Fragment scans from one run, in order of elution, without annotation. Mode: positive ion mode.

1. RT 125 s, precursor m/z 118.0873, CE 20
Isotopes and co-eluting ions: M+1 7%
118.0894 100

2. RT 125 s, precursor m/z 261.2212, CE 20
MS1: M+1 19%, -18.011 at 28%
145.1060 100
177.1731 80
135.1174 61
191.1019 59
159.1305 51
161.1417 41
163.1790 41
163.1555 39
261.2208 39

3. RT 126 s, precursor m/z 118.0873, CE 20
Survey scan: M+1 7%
118.0830 100

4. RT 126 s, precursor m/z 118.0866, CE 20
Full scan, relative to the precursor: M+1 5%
118.0848 100

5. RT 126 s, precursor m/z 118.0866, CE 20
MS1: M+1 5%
118.0859 100
118.0927 77

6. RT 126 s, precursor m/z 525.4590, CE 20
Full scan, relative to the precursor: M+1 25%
507.4363 100
271.2373 55
525.4651 53
210.1921 36
489.4434 36
298.2746 30
254.2166 22
254.2050 22
508.4693 17
211.1924 10

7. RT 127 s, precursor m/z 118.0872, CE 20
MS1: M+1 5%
118.0842 100
118.0928 34

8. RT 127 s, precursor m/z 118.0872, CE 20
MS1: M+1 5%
118.0923 100
118.0815 26

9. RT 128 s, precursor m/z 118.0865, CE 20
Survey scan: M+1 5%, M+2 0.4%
118.0854 100

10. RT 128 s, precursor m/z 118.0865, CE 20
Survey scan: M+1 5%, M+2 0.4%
118.0913 100
118.0829 56
118.0708 49

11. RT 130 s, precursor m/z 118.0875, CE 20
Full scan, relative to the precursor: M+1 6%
118.0827 100

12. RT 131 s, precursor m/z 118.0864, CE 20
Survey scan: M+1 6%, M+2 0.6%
118.0853 100

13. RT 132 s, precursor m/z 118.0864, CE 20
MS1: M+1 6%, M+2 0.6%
118.0833 100

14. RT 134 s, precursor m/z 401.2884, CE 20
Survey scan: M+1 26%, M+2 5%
127.0434 100
257.2567 72
138.9999 71
207.1272 58
109.0326 28
115.0465 28
125.1340 28
109.0382 25
239.2412 25
109.1064 24

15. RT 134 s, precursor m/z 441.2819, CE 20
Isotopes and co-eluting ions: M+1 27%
441.2802 100
285.1702 10
159.8913 8
311.3316 8
175.0758 7
105.0562 6
261.1510 6

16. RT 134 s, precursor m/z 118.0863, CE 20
118.0826 100

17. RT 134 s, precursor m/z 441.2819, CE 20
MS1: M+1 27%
441.2831 100
288.1923 4
135.0824 3
247.2047 3
423.2763 3
290.1797 3
147.0625 3
252.2412 3
387.0229 3
338.3488 3

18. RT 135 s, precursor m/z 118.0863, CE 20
118.0904 100

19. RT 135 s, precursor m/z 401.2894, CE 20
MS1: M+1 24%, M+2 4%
257.2280 100
127.0393 69
127.0487 32
109.0978 21
110.0330 19
384.2967 19
145.0518 17
127.0023 16
127.0324 16
109.1079 11

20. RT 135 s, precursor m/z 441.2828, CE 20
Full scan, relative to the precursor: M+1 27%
225.9075 100
234.0015 79
281.2379 71
303.2038 62
129.0728 52
123.1226 48
248.1361 48
318.2508 48
142.9811 42
287.1960 37

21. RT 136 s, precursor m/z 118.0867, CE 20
118.0858 100

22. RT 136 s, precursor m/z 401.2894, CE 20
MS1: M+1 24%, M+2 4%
127.0394 100
127.0529 51
258.2650 48
109.1018 42
239.2342 28
109.0353 26
149.0174 22
109.0242 18
239.2475 17
185.0804 13

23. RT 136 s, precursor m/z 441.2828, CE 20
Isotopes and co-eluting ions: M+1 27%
441.2843 100
103.0459 11
317.2591 7
249.1932 6
415.3275 5
153.0684 4
169.1035 4
195.0895 4
131.0820 4
345.2727 4

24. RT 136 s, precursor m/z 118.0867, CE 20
118.0809 100
118.0921 40

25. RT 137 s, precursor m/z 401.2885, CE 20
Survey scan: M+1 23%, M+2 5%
109.0981 100
109.0293 70
127.0410 50
171.1382 40
127.1096 23
145.0522 22
146.0469 19
111.1166 18
239.2433 18
311.2927 17

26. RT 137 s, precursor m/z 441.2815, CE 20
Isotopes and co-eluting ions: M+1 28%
441.2801 100
285.1704 5
291.2336 5
183.1196 3
261.1975 3
175.1425 3
177.1668 2
152.1516 2
173.1251 2
111.1286 2

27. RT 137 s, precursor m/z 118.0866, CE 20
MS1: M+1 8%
118.0826 100
118.0927 100

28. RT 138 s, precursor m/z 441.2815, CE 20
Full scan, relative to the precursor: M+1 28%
441.2778 100
251.1998 10
317.2564 4
211.1472 3
318.2610 2
209.1259 2
392.3433 2
171.1150 2
117.8494 2
346.1762 2

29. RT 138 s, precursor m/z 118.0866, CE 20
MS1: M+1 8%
118.1008 100
118.0893 46

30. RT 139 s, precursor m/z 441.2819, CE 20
441.2790 100
251.1459 4
105.0663 2
115.9903 2
164.0030 2
167.0920 2
195.1182 2
189.1738 2
166.0825 2
381.3522 2

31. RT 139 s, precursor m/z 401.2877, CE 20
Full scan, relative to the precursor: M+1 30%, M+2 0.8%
129.0225 100
127.0427 96
149.0200 46
137.1281 40
273.1718 37
133.1058 29
164.1499 29
171.1354 28
179.1857 28
311.2964 28

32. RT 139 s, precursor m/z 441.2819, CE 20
441.2809 100
251.1868 74
142.0912 45
334.1797 11
147.1175 9
185.1327 9
173.0956 8
409.3456 8
149.1351 7
135.1143 7

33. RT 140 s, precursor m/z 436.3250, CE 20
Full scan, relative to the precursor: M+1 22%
127.0346 100
127.0529 44
145.0536 38
142.8325 36
111.1221 35
129.0866 27
384.2874 21
157.0354 19
385.1486 16
128.0497 14

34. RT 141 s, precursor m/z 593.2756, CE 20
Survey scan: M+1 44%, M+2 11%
593.2731 100
533.2541 27
533.2322 8
505.2233 8
534.2512 6
461.2295 5
460.2364 5
534.2769 4
460.2139 4
462.2447 3

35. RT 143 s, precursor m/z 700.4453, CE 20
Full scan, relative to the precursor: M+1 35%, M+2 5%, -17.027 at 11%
341.3012 100
359.3154 68
342.3098 30
267.2669 26
389.8101 24
389.9193 20
360.3162 17
163.0594 12
145.0470 11
342.2896 7

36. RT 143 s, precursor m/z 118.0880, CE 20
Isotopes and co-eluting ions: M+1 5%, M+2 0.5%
118.0878 100
118.0727 59
118.0965 23

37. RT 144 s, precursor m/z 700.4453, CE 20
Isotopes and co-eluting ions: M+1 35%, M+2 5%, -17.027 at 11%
341.3022 100
359.3090 44
342.3274 23
342.3123 22
359.3279 21
267.2745 18
360.3171 15
163.0579 12
267.2632 10
145.0501 10

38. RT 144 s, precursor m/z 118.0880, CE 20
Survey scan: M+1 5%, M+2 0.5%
118.0885 100

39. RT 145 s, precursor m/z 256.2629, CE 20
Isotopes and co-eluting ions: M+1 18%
256.2667 100
199.2321 14
102.0868 13
149.0248 13
114.9819 12
144.1397 12
109.9293 10
138.1026 10
124.1203 8
197.8406 8

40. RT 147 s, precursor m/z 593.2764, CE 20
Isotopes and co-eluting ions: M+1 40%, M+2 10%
593.2734 100
533.2641 20
534.2545 15
460.2331 11
317.1732 9
478.2042 9
461.2339 7
533.2363 6
452.7227 4
317.1844 4

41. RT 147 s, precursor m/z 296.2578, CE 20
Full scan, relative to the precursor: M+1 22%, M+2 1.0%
256.2675 100
169.1029 27
276.7734 24
223.1203 22
99.8837 21
111.0473 19
257.2693 17
223.2602 14
121.1143 14

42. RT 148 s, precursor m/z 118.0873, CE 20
118.0843 100

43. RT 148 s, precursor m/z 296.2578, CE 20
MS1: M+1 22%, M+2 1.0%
128.9782 100
223.1185 24
111.0807 22
121.0986 22
128.1131 17
136.9132 16
142.1165 15
102.0867 14
110.0351 14
256.2746 12

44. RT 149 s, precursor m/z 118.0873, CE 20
118.0818 100

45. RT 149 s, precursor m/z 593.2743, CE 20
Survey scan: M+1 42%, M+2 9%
593.2762 100
533.2575 62
534.2761 22
461.2258 11
534.2480 10
505.2312 6
461.2479 5
460.2341 5
462.2346 5
476.2470 4

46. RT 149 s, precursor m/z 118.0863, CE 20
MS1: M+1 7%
118.0901 100

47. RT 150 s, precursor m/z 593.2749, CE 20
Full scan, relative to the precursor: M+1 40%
593.2780 100
533.2537 71
534.2561 32
460.2128 14
533.2143 12
460.2332 8
461.2425 7
461.2241 6
564.2177 5
462.2326 5

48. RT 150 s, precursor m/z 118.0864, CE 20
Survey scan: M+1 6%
118.0893 100

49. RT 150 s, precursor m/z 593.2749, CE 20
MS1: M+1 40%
593.2758 100
533.2551 74
460.2329 16
534.2681 15
461.2217 13
534.2383 8
448.8079 5
461.2463 5
505.2156 4
505.2476 4

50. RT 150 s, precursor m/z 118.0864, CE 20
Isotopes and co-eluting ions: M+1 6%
118.0881 100

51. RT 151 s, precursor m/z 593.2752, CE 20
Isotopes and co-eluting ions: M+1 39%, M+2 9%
593.2756 100
533.2581 56
534.2545 30
533.2364 25
461.2255 11
505.2300 9
508.2719 9
535.2629 8
431.1982 7
460.2143 5

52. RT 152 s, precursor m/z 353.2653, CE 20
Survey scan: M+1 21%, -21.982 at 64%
353.2703 100
115.1102 57
165.1629 42
118.0854 36
137.1339 28
149.1373 27
203.1680 27
147.1165 25
273.1449 25
175.1398 23

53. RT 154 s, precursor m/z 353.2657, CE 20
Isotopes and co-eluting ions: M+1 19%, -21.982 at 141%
109.1052 100
189.1665 98
319.3104 93
165.1512 64
190.9823 60
245.2453 53
121.1055 51
145.0588 51
114.0922 47
117.0723 47

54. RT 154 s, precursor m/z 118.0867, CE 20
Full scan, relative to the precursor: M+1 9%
118.0883 100

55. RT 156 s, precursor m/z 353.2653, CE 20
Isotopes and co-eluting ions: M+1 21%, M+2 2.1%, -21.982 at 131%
207.2126 100

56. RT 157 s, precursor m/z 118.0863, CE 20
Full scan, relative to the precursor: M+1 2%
118.0870 100

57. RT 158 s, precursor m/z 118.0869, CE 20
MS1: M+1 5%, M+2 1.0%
118.0872 100
107.0469 34

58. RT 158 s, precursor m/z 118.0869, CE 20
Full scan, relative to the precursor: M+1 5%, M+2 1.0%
118.0896 100

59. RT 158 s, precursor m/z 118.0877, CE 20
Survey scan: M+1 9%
118.0880 100

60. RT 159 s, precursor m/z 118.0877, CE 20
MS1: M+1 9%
118.0881 100

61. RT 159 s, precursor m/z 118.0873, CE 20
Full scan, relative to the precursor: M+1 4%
118.0871 100

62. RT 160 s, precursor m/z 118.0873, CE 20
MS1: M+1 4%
118.0839 100

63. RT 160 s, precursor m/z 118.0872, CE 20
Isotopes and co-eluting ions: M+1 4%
118.0852 100
118.0971 79

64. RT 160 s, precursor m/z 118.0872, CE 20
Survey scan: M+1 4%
118.0839 100
118.0913 62

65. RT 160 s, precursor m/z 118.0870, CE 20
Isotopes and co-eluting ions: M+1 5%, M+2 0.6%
106.6997 100

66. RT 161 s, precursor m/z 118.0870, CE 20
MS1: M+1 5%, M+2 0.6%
118.0935 100
118.0854 74

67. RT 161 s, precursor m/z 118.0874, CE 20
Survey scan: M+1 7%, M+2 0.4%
118.0817 100

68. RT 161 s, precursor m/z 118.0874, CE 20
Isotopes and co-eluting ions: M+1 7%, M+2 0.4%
118.0897 100
104.3951 81

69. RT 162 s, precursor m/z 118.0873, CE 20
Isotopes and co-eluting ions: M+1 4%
118.0895 100
110.0083 42
107.0744 25
99.9308 23

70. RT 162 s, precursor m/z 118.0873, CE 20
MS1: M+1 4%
118.0864 100

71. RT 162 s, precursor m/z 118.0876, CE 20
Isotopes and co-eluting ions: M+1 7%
118.0904 100
102.1612 78

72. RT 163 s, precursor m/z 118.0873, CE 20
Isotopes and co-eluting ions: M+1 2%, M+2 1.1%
118.0880 100

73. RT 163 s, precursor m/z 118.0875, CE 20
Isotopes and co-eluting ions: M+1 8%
118.0881 100

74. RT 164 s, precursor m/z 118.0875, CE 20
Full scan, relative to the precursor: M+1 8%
118.0899 100
118.0971 57

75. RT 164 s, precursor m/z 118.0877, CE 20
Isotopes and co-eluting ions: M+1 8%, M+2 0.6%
106.9020 100
114.4281 84
114.0882 38
112.6455 23
113.0006 23

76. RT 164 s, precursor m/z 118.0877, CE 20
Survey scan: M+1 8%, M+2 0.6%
118.0881 100
118.0786 60

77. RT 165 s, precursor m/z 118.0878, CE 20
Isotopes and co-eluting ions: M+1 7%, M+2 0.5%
118.0900 100
112.1375 55

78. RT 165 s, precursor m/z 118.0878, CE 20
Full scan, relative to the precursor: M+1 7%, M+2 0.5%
118.0876 100

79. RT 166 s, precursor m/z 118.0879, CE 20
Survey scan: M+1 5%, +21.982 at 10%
118.0846 100

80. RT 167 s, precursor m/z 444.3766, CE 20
219.1681 100
304.2017 42
183.1353 35
198.1005 34
257.2499 34
344.8141 34
137.1334 28
334.2615 27
107.0515 25

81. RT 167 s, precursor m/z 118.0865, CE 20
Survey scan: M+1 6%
118.0881 100

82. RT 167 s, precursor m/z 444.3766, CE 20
409.1187 100
232.0748 67
139.1068 65
189.1299 57
255.9049 56
151.1508 54
284.1781 44
341.3366 43
195.1069 41
109.1000 37

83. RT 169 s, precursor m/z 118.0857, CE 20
118.0965 100

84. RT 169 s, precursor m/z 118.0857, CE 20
118.0861 100
118.0924 46

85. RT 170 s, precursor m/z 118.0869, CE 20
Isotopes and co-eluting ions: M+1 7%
118.0873 100

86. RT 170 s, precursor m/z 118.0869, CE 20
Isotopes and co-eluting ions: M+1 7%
118.0841 100

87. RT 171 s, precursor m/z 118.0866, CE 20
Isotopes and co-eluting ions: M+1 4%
118.0879 100
104.8086 30

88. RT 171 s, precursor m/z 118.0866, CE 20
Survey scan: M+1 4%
118.0809 100

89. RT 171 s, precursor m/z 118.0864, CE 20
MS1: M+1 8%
118.0941 100

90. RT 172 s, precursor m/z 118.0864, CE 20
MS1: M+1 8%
118.0957 100

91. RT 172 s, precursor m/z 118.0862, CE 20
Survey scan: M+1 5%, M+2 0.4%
118.0839 100
106.3554 37

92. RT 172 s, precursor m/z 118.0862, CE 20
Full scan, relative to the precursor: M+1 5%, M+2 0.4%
118.0919 100

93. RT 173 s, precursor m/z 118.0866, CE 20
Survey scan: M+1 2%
118.0852 100
112.5448 71

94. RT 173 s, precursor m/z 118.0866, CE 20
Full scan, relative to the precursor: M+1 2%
118.1007 100
118.0809 18

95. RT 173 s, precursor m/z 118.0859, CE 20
118.0826 100
107.9872 48

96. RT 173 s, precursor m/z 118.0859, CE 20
118.0833 100
118.0919 44

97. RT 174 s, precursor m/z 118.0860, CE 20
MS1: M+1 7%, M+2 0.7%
111.0834 100

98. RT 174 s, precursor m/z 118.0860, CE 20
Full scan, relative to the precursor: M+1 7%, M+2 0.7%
118.0833 100

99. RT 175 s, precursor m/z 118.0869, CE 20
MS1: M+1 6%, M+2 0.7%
118.0865 100

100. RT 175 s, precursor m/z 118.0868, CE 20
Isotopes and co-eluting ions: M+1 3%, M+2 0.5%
118.0862 100

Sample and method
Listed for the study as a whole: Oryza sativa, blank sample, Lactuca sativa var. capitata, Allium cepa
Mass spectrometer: Waters Xevo G2 Q-Tof
Sample: organism: Cucurbita pepo var. melopepo; tissue: fruit storage parenchyma(fruit flesh)
Data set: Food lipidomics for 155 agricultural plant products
